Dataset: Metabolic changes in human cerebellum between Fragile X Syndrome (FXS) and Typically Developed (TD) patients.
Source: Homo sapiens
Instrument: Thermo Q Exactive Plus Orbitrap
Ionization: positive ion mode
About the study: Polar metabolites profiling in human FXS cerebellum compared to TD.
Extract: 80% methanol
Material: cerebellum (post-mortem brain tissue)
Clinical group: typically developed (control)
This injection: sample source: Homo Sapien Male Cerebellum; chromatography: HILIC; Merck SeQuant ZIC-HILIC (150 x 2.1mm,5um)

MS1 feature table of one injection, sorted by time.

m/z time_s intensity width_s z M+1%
136.076 259 2.5e4 13 - -
89.080 261 2.2e5 13 - -
148.043 261 1.9e5 15 - -
262.118 261 4.1e4 16 - -
239.981 261 3.2e4 6 - -
255.098 261 3.1e4 12 - -
134.063 261 2.7e4 15 - -
191.048 262 1.9e5 15 - -
279.094 262 1.4e5 23 - -
282.142 262 8.4e4 22 - -
276.180 262 5.5e4 22 - -
301.139 262 3.5e4 19 - -
201.123 262 3.5e4 31 - -
105.074 262 3.5e4 47 - -
242.150 262 2.7e4 10 - -
156.077 262 2.1e4 16 - -
195.138 262 1.8e4 19 - -
223.108 264 1.8e5 16 1 23
112.051 264 1.1e5 15 - -
213.106 264 4.0e4 23 - -
116.962 264 3.8e4 108 - -
286.086 264 2.5e4 6 - -
236.073 264 2.4e4 12 - -
247.111 265 3.3e5 17 - -
241.116 265 4.9e4 26 - -
251.106 265 4.3e4 23 - -
188.092 265 3.8e4 47 - -
328.296 265 3.0e4 7 - -
231.134 265 2.6e4 12 - -
146.027 265 2.6e4 13 - -
117.066 265 2.2e4 20 - -
316.187 265 2.1e4 9 - -
212.086 267 6.7e4 75 - -
252.048 267 5.1e4 35 - -
246.134 267 3.0e4 12 - -
98.985 267 2.9e4 75 - -
84.045 267 2.3e4 29 - -
143.154 268 2.2e5 52 - -
124.087 268 6.0e4 13 - -
212.087 268 5.5e4 9 - -
289.122 268 3.3e4 16 - -
207.080 268 3.3e4 15 - -
93.041 268 3.3e4 82 - -
297.058 268 2.9e4 12 - -
278.248 268 2.8e4 12 - -
292.103 268 2.7e4 9 - -
300.202 268 2.4e4 42 - -
200.128 268 2.2e4 7 - -
184.097 270 1.5e5 17 - -
265.176 270 8.6e4 15 - -
160.043 270 5.0e4 28 - -
274.092 270 4.7e4 19 - -
248.114 270 4.6e4 16 - -
610.183 270 3.4e4 16 - -
622.442 270 3.2e4 26 - -
140.082 270 2.9e4 17 - -
304.175 270 2.5e4 47 - -
760.219 270 2.5e4 10 - -
192.138 270 2.4e4 6 - -
310.176 271 2.7e5 17 1 21
271.092 271 1.9e5 13 - -
258.074 271 1.1e5 10 - -
152.057 271 6.0e4 20 - -
137.059 271 5.1e4 9 - -
128.954 271 4.8e4 124 - -
134.118 271 3.7e4 82 - -
243.134 271 2.9e4 18 - -
124.076 271 2.5e4 39 - -
146.980 272 3.4e5 6 - -
221.116 272 5.6e4 22 - -
370.172 272 5.4e4 12 - -
176.128 272 2.4e4 9 - -
294.228 272 2.2e4 9 - -
377.229 272 2.1e4 17 - -
89.080 274 2.2e5 12 - -
119.090 274 4.5e4 10 - -
210.134 274 4.4e4 17 - -
128.071 274 3.6e4 60 - -
276.127 274 2.8e4 9 - -
302.150 275 5.2e4 20 - -
203.111 275 5.1e4 10 - -
164.067 275 3.8e4 39 - -
143.118 277 5.1e4 25 - -
157.984 277 4.1e4 65 - -
333.177 278 2.0e5 12 - -
114.028 278 1.8e5 17 - -
96.045 278 6.4e4 30 - -
90.055 280 8.9e4 30 - -
169.133 280 5.4e4 27 - -
158.030 280 5.3e4 6 - -
205.086 280 3.7e4 153 - -
249.107 281 3.4e5 10 - -
235.973 281 7.7e4 10 - -
279.131 281 7.7e4 12 - -
210.080 281 7.4e4 12 - -
215.154 281 6.0e4 14 - -
160.984 281 5.7e4 28 - -
171.117 281 5.5e4 12 - -
232.170 281 3.7e4 54 - -
370.233 281 3.7e4 14 - -
144.066 283 1.8e5 19 - -
155.093 283 1.2e5 10 - -
101.071 283 9.3e4 22 - -
259.049 283 8.8e4 17 - -
366.152 283 5.1e4 14 - -
424.363 283 5.0e4 67 - -
753.517 283 4.0e4 33 - -
152.022 284 3.4e5 17 - -
86.072 284 1.4e5 12 - -
141.114 284 5.2e4 17 - -
110.060 284 4.7e4 42 - -
91.095 284 4.1e4 30 - -
245.149 284 3.1e4 9 - -
114.072 286 3.5e5 14 - -
114.106 286 2.5e5 14 - -
326.146 286 1.1e5 13 - -
339.141 286 5.4e4 10 - -
114.077 287 2.3e5 16 - -
107.049 287 1.4e5 6 - -
132.066 287 1.4e5 22 - -
134.081 287 7.7e4 14 - -
132.981 287 6.8e4 22 - -
190.127 287 6.1e4 14 - -
312.362 287 4.5e4 10 - -
411.173 288 7.1e4 12 - -
105.070 288 5.4e4 13 - -
186.185 288 3.9e4 44 - -
136.076 288 3.8e4 14 - -
680.478 288 3.2e4 19 - -
108.045 290 7.0e4 13 - -
227.079 290 4.6e4 10 - -
285.181 290 3.7e4 22 - -
134.064 290 3.5e4 6 - -
210.050 291 1.3e5 14 - -
178.006 291 1.2e5 12 - -
306.054 291 1.1e5 13 - -
217.027 291 7.1e4 13 - -
284.101 291 5.6e4 12 - -
260.070 291 4.9e4 9 - -
89.072 291 4.5e4 29 - -
302.150 291 3.5e4 6 - -
219.174 291 2.9e4 16 - -
146.081 293 3.5e5 22 - -
304.059 293 3.3e5 12 - -
107.050 293 3.2e5 10 - -
190.086 293 2.7e5 12 - -
167.084 293 2.6e5 12 - -
387.085 293 2.0e5 9 - -
207.113 293 1.8e5 12 - -
91.055 293 1.8e5 14 - -
268.127 293 1.3e5 12 - -
263.032 293 1.2e5 13 - -
219.033 293 1.1e5 14 - -
190.107 293 1.1e5 22 - -
478.147 293 9.1e4 7 - -
212.105 293 9.0e4 22 - -
211.105 293 9.0e4 12 - -
193.095 293 8.9e4 7 - -
389.080 293 7.4e4 9 - -
267.174 293 7.2e4 30 - -
219.043 293 7.0e4 12 - -
215.094 293 6.9e4 6 - -
192.102 293 6.7e4 23 - -
267.059 293 6.6e4 9 - -
157.097 293 5.7e4 10 - -
102.047 293 5.6e4 10 - -
247.148 293 5.4e4 16 - -
312.192 293 5.2e4 13 - -
369.213 293 5.0e4 9 - -
110.072 293 4.8e4 20 - -
265.028 293 4.8e4 12 - -
276.126 293 4.8e4 16 - -
156.150 293 4.5e4 13 - -
334.002 293 3.9e4 13 - -
79.042 293 3.3e4 12 - -
206.083 293 2.8e4 7 - -
158.118 294 1.8e5 17 - -
194.085 294 1.7e5 25 - -
209.069 294 8.1e4 10 - -
409.067 294 7.7e4 9 - -
148.076 294 6.5e4 9 - -
552.164 294 6.1e4 9 - -
313.176 294 5.8e4 14 - -
336.070 294 5.4e4 9 - -
127.087 294 5.0e4 13 - -
454.119 294 4.8e4 9 - -
320.096 294 4.4e4 6 - -
205.086 294 4.2e4 13 - -
398.265 294 4.1e4 19 - -
129.055 294 3.9e4 9 - -
180.102 294 2.9e4 12 - -
188.092 294 2.5e4 10 - -
222.116 296 2.1e5 22 - -
212.084 296 9.6e4 12 - -
180.032 296 9.0e4 10 - -
445.165 296 7.2e4 14 - -
166.098 296 6.5e4 10 - -
197.090 296 5.8e4 9 - -
128.107 296 5.4e4 19 - -
226.024 296 5.3e4 13 - -
